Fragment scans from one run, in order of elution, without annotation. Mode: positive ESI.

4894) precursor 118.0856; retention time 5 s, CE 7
[100.031]=1
[118.085]=100

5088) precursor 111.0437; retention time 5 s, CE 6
[110.070]=2
[111.044]=100
[111.080]=10

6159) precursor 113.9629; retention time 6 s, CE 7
[112.961]=8
[113.023]=3
[113.963]=100
[114.055]=5
[114.092]=7

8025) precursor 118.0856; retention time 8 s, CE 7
[102.032]=1
[118.086]=100

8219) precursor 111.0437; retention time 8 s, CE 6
[111.044]=100
[111.080]=5

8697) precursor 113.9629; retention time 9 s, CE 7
[113.060]=10
[113.962]=100
[114.096]=8
[114.125]=6

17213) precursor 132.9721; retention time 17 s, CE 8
[100.956]=44
[105.071]=74
[107.087]=22
[112.968]=93
[113.961]=85
[114.964]=20
[114.983]=6
[132.972]=100

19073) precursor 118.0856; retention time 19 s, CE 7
[101.974]=1
[118.086]=100

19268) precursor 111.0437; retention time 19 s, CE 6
[110.059]=2
[111.044]=100
[111.081]=19
[111.135]=1

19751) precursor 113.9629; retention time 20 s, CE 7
[100.943]=6
[113.962]=100

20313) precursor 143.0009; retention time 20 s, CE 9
[100.034]=17
[100.932]=100
[100.957]=23
[101.020]=45
[110.978]=25
[115.057]=24
[116.032]=47
[117.049]=21
[117.069]=37
[124.964]=33
[127.023]=25

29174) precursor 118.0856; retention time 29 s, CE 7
[102.034]=2
[118.085]=100

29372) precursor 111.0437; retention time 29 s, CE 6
[110.059]=1
[111.044]=100
[111.079]=10

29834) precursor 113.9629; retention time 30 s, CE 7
[113.023]=2
[113.059]=13
[113.962]=100
[114.065]=10
[114.091]=21

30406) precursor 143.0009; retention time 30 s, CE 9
[100.032]=87
[100.049]=44
[100.932]=21
[101.034]=9
[102.009]=59
[102.890]=76
[102.968]=100
[103.956]=31
[107.059]=10
[108.961]=29
[114.948]=87
[115.050]=55
[118.062]=20
[125.022]=31
[126.013]=53
[127.023]=73

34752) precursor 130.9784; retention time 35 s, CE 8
[100.953]=9
[103.953]=12
[105.034]=13
[111.959]=3
[112.968]=100
[113.964]=35
[115.039]=5
[119.036]=3
[130.977]=50

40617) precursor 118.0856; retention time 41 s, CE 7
[117.072]=1
[118.086]=100

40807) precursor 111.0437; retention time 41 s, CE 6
[110.059]=3
[111.043]=100
[111.080]=4
[111.308]=1

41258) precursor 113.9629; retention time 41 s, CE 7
[100.943]=20
[113.962]=100

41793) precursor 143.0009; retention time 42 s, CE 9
[100.035]=100
[100.932]=15
[111.040]=10
[115.051]=42
[117.068]=25
[127.023]=94
[128.938]=14
[130.935]=32
[131.961]=68

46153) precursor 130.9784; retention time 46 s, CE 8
[112.968]=100
[113.966]=5
[130.978]=53

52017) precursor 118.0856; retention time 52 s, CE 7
[118.085]=100

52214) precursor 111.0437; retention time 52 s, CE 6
[111.044]=100
[111.080]=10

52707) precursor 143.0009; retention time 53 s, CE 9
[100.037]=44
[102.010]=29
[109.960]=32
[112.990]=23
[114.947]=23
[125.026]=100

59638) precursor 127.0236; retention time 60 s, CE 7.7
[100.023]=3
[101.027]=2
[110.008]=13
[110.037]=1
[111.007]=1
[127.024]=100

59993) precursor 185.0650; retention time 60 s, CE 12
[127.024]=100
[128.024]=15
[129.021]=2

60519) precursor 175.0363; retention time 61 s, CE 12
[116.994]=100
[117.994]=20
[118.991]=11
[141.050]=3

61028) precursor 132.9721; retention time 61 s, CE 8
[103.954]=6
[105.952]=9
[107.047]=6
[108.044]=9
[114.014]=6
[114.140]=2
[115.017]=7
[116.994]=100
[117.995]=11
[132.971]=23

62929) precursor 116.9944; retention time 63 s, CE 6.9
[116.993]=100

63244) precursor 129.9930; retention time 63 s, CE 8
[130.044]=100

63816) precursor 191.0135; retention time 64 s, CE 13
[116.994]=100
[132.887]=44
[132.971]=19
[132.987]=8
[133.969]=15
[151.942]=6
[173.011]=30

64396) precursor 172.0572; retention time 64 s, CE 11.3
[132.971]=100

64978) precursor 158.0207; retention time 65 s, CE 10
[116.999]=100

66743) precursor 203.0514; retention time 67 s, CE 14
[203.050]=100

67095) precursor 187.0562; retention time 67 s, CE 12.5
[176.976]=7
[187.056]=100

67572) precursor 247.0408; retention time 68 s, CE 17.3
[120.003]=32
[126.048]=32
[132.987]=22
[134.018]=46
[143.030]=100
[185.041]=32
[186.912]=19
[191.039]=46
[217.968]=67
[229.032]=35
[247.042]=13

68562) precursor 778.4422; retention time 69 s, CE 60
[122.924]=7
[132.984]=12
[134.017]=8
[135.002]=100
[136.004]=8
[145.964]=6
[149.017]=15
[150.974]=8
[156.981]=11
[158.966]=7
[169.984]=5
[177.061]=6
[191.073]=15
[200.028]=8
[204.842]=5
[207.013]=6
[248.024]=5
[249.024]=9
[260.944]=9
[262.075]=7
[270.979]=5
[283.071]=7
[294.834]=4
[303.041]=4
[314.917]=5
[318.990]=5
[326.800]=4
[410.072]=8

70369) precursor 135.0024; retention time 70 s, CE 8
[135.003]=100
[135.169]=3

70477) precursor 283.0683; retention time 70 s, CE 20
[140.959]=1
[149.017]=2
[152.959]=2
[217.090]=1
[239.041]=1
[283.068]=100

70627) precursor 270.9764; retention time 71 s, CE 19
[134.018]=10
[135.002]=100
[136.005]=5

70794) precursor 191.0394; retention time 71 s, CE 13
[134.015]=3
[149.018]=2
[151.045]=3
[173.029]=14
[191.039]=100

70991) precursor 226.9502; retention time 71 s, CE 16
[104.989]=100
[158.964]=33

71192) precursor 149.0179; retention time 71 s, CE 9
[104.990]=14
[105.007]=2
[120.003]=16
[149.019]=100

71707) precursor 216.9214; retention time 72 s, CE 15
[130.049]=9
[147.077]=26
[149.018]=100
[149.180]=4
[157.022]=25
[159.050]=18
[161.014]=19
[167.057]=21
[175.033]=51
[177.059]=44

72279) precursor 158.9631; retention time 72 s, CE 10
[113.069]=100

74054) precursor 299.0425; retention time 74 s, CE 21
[283.066]=2
[299.042]=100

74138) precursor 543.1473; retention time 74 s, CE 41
[283.069]=100
[284.070]=3

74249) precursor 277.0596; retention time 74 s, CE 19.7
[146.940]=1
[149.018]=7
[157.131]=3
[211.062]=4
[219.090]=2
[227.038]=3
[259.042]=7
[261.092]=5
[277.059]=100

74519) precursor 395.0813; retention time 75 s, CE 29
[283.068]=100
[284.071]=10

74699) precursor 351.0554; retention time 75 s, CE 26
[114.066]=5
[192.055]=2
[239.104]=4
[283.068]=100
[284.070]=7

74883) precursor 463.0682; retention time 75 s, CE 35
[152.959]=3
[157.132]=3
[163.106]=5
[191.038]=5
[199.993]=2
[279.081]=3
[283.068]=100
[284.070]=3
[395.078]=3

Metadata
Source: Homo sapiens
Mass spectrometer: Agilent 6550 QTOF
Material: follicular fluid
Method: RPLC positive mode
This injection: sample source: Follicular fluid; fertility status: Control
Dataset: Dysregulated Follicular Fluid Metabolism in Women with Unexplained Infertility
